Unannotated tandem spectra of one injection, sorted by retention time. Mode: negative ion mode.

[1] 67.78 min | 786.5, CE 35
Intense (above 30% of base peak): 699.5. Moderate (10-30%): 419.4. Faint (below 10%): 281.4, 283.2, 415.2, 417.3, 437.4.

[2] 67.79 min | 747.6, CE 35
Intense (above 30% of base peak): 689.6. Moderate (10-30%): 688.8. Faint (below 10%): 688.0.

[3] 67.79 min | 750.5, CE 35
Intense (above 30% of base peak): 692.6. Moderate (10-30%): 691.6. Faint (below 10%): 690.7, 716.5.

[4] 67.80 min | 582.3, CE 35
Intense (above 30% of base peak): 522.4, 523.4.

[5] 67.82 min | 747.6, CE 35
Intense (above 30% of base peak): 687.6, 688.6.

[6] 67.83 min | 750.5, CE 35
Intense (above 30% of base peak): 691.5. Moderate (10-30%): 690.6.

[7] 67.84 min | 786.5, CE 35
Intense (above 30% of base peak): 699.5, 700.4. Moderate (10-30%): 419.3. Faint (below 10%): 281.2, 283.3, 415.2, 417.3, 420.3, 435.4, 437.3.

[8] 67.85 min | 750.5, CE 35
Intense (above 30% of base peak): 692.5. Moderate (10-30%): 691.5. Faint (below 10%): 417.1, 690.2.

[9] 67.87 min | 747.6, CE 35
Intense (above 30% of base peak): 687.6, 688.6.

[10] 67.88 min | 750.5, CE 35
Intense (above 30% of base peak): 690.7, 691.5. Faint (below 10%): 690.0.

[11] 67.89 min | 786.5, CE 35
Intense (above 30% of base peak): 699.4, 700.4. Moderate (10-30%): 419.3. Faint (below 10%): 279.3, 283.3, 415.3, 417.3, 418.5, 420.3, 437.3.

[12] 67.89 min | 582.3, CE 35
Intense (above 30% of base peak): 522.4, 523.3.

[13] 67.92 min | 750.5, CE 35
Intense (above 30% of base peak): 690.6, 691.5.

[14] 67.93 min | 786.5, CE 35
Intense (above 30% of base peak): 699.5, 700.5. Moderate (10-30%): 419.3. Faint (below 10%): 279.3, 281.3, 283.4, 415.4, 417.3, 420.4, 437.4.

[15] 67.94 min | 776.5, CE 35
Intense (above 30% of base peak): 716.5.

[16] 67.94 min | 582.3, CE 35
Intense (above 30% of base peak): 522.4, 523.3.

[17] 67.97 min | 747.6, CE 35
Intense (above 30% of base peak): 687.6.

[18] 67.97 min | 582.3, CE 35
Intense (above 30% of base peak): 522.3.

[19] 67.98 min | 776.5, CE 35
Intense (above 30% of base peak): 716.6. Faint (below 10%): 688.7.

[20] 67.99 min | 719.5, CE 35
Intense (above 30% of base peak): 659.6. Moderate (10-30%): 631.2, 675.1. Faint (below 10%): 587.3, 632.2, 657.3, 676.3.

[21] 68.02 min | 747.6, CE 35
Intense (above 30% of base peak): 687.6.

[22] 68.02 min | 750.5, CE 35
Intense (above 30% of base peak): 689.8, 690.5. Faint (below 10%): 689.0.

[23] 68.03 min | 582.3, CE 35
Intense (above 30% of base peak): 522.3.

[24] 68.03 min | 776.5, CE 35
Intense (above 30% of base peak): 716.5.

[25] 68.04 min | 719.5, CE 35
Intense (above 30% of base peak): 659.6. Moderate (10-30%): 631.2, 675.3. Faint (below 10%): 587.5, 632.3, 657.3, 676.3.

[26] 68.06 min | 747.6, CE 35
Intense (above 30% of base peak): 687.6.

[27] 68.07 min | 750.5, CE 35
Intense (above 30% of base peak): 689.7, 690.5.

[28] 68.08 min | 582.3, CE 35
Intense (above 30% of base peak): 522.3.

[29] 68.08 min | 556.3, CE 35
Intense (above 30% of base peak): 496.3.

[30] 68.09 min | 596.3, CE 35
Intense (above 30% of base peak): 518.3, 536.3. Moderate (10-30%): 293.3, 532.4, 535.6. Faint (below 10%): 307.4, 447.3, 473.4, 550.2, 560.1.

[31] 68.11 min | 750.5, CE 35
Intense (above 30% of base peak): 689.9, 690.5. Faint (below 10%): 689.0.

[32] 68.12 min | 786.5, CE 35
Intense (above 30% of base peak): 699.4. Moderate (10-30%): 419.3. Faint (below 10%): 279.3, 281.4, 283.3, 415.3, 417.3, 437.3.

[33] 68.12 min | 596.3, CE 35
Intense (above 30% of base peak): 518.4, 532.4, 536.2. Moderate (10-30%): 293.3. Faint (below 10%): 307.2, 375.3, 447.2, 473.3, 474.3.

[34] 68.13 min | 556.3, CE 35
Intense (above 30% of base peak): 496.4. Moderate (10-30%): 497.4.

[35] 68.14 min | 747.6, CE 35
Intense (above 30% of base peak): 689.6. Moderate (10-30%): 688.8. Faint (below 10%): 687.6.

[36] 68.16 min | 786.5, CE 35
Intense (above 30% of base peak): 699.5. Moderate (10-30%): 419.3. Faint (below 10%): 279.1, 283.4, 415.3, 417.3, 437.3.

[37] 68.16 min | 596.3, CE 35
Intense (above 30% of base peak): 518.4, 532.3, 536.3. Moderate (10-30%): 293.3, 447.3, 535.7. Faint (below 10%): 307.3, 404.3, 473.4, 474.4.

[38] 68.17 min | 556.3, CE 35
Intense (above 30% of base peak): 496.3. Moderate (10-30%): 497.3.

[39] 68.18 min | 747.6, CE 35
Intense (above 30% of base peak): 689.6. Moderate (10-30%): 688.8. Faint (below 10%): 687.7.

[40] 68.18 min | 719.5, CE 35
Intense (above 30% of base peak): 659.6. Faint (below 10%): 631.2, 632.4, 675.1, 676.2.

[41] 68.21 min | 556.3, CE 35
Intense (above 30% of base peak): 496.4. Faint (below 10%): 497.3.

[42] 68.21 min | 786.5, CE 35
Intense (above 30% of base peak): 699.4. Moderate (10-30%): 419.3. Faint (below 10%): 279.2, 283.3, 415.3, 417.3, 437.3.

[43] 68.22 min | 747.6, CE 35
Intense (above 30% of base peak): 689.6.

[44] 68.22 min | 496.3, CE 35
Intense (above 30% of base peak): 271.3. Faint (below 10%): 224.0, 242.1, 460.2.

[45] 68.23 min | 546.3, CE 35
Intense (above 30% of base peak): 496.3.

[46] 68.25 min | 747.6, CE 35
Intense (above 30% of base peak): 687.7, 688.6.

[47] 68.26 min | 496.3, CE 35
Intense (above 30% of base peak): 271.3. Faint (below 10%): 224.1, 460.1.

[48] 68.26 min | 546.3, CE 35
Intense (above 30% of base peak): 496.4.

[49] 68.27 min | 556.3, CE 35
Intense (above 30% of base peak): 497.5, 498.4. Moderate (10-30%): 496.4.

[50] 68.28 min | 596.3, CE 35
Intense (above 30% of base peak): 518.3, 532.3, 536.3, 537.3. Moderate (10-30%): 293.2, 447.3, 519.4, 533.3. Faint (below 10%): 307.3, 473.3.

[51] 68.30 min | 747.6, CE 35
Intense (above 30% of base peak): 687.8, 688.6.

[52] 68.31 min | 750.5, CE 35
Intense (above 30% of base peak): 690.9, 691.6.

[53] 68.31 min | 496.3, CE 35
Intense (above 30% of base peak): 271.3. Faint (below 10%): 224.1, 242.1.

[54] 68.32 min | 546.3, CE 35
Intense (above 30% of base peak): 496.3.

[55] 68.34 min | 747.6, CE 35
Intense (above 30% of base peak): 688.6. Moderate (10-30%): 687.8.

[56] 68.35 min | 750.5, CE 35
Intense (above 30% of base peak): 690.5, 691.6.

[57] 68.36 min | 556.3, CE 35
Intense (above 30% of base peak): 497.4, 498.5. Moderate (10-30%): 496.5.

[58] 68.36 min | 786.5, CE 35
Intense (above 30% of base peak): 699.4, 700.4. Moderate (10-30%): 419.3. Faint (below 10%): 279.4, 283.4, 415.3, 417.2, 418.4, 420.3, 437.4.

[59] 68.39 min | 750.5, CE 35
Intense (above 30% of base peak): 690.5, 691.5.

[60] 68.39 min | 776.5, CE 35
Intense (above 30% of base peak): 716.4.

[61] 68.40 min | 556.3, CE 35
Intense (above 30% of base peak): 497.4, 498.4. Moderate (10-30%): 496.5.

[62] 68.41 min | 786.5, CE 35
Intense (above 30% of base peak): 699.4, 700.5. Moderate (10-30%): 419.3. Faint (below 10%): 280.5, 281.4, 283.4, 415.4, 417.3, 420.4, 437.4.

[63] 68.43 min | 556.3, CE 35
Intense (above 30% of base peak): 496.3.

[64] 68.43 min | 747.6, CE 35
Intense (above 30% of base peak): 687.6.

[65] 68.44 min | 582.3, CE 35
Intense (above 30% of base peak): 522.3.

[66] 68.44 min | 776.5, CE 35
Intense (above 30% of base peak): 716.5. Faint (below 10%): 689.5.

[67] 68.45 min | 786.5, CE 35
Intense (above 30% of base peak): 699.4, 700.5. Moderate (10-30%): 419.3. Faint (below 10%): 279.3, 281.4, 283.4, 415.3, 417.3, 420.4, 437.3.

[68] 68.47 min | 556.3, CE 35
Intense (above 30% of base peak): 496.4.

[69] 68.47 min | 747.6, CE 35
Intense (above 30% of base peak): 687.6.

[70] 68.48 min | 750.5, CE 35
Intense (above 30% of base peak): 689.8, 690.5.

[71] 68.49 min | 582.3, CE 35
Intense (above 30% of base peak): 522.4.

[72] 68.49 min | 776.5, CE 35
Intense (above 30% of base peak): 716.4.

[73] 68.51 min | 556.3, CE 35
Intense (above 30% of base peak): 496.3.

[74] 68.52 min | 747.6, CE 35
Intense (above 30% of base peak): 687.6.

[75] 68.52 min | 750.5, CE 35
Intense (above 30% of base peak): 689.7, 690.5. Faint (below 10%): 688.9.

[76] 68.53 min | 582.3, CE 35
Intense (above 30% of base peak): 522.4.

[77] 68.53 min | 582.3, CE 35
Intense (above 30% of base peak): 522.4, 523.4.

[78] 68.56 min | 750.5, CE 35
Intense (above 30% of base peak): 689.8, 690.6.

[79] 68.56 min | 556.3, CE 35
Intense (above 30% of base peak): 496.4. Moderate (10-30%): 497.3.

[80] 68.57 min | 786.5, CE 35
Intense (above 30% of base peak): 699.5. Moderate (10-30%): 419.4. Faint (below 10%): 279.3, 281.3, 283.4, 415.3, 417.3, 437.4.

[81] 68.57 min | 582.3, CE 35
Intense (above 30% of base peak): 522.4. Moderate (10-30%): 523.3.

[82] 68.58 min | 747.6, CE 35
Intense (above 30% of base peak): 689.2, 689.8. Faint (below 10%): 687.6.

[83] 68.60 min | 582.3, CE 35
Intense (above 30% of base peak): 522.4. Moderate (10-30%): 523.3.

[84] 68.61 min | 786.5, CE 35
Intense (above 30% of base peak): 699.4. Moderate (10-30%): 419.3. Faint (below 10%): 281.4, 283.3, 415.1, 417.4, 437.3.

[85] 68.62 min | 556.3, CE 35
Intense (above 30% of base peak): 496.3. Moderate (10-30%): 497.4.

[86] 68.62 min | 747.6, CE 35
Intense (above 30% of base peak): 689.6. Moderate (10-30%): 688.9. Faint (below 10%): 687.6.

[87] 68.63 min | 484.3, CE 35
Intense (above 30% of base peak): 424.3. Faint (below 10%): 255.2, 448.2.

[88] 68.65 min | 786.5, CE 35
Intense (above 30% of base peak): 699.4. Moderate (10-30%): 419.4. Faint (below 10%): 279.3, 281.4, 283.3, 415.3, 417.3, 437.4.

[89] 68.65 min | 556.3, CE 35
Intense (above 30% of base peak): 496.4, 497.4.

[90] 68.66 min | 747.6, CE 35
Intense (above 30% of base peak): 689.7. Moderate (10-30%): 688.8.

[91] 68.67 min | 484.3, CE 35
Intense (above 30% of base peak): 424.3. Moderate (10-30%): 448.2.

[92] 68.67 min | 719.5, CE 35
Intense (above 30% of base peak): 659.6.

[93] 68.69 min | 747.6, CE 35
Intense (above 30% of base peak): 687.6, 688.7.

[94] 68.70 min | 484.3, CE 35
Intense (above 30% of base peak): 424.3. Moderate (10-30%): 448.2. Faint (below 10%): 255.3.

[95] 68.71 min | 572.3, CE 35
Intense (above 30% of base peak): 522.4. Faint (below 10%): 315.3.

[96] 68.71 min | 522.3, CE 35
Intense (above 30% of base peak): 297.3. Faint (below 10%): 183.1, 224.1, 279.2, 486.1.

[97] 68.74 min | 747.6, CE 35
Intense (above 30% of base peak): 688.6. Moderate (10-30%): 687.7.

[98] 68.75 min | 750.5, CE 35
Intense (above 30% of base peak): 691.5. Moderate (10-30%): 690.4.

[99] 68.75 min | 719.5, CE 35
Intense (above 30% of base peak): 659.5.

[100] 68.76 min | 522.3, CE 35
Intense (above 30% of base peak): 297.3. Faint (below 10%): 183.2, 224.1, 279.3, 484.2, 486.2.

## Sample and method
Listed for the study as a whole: food metagenome, blank sample
Instrument: LTQ-FT (Thermo Fisher Scientific)
This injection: organism: food metagenome; food: Bread
Study: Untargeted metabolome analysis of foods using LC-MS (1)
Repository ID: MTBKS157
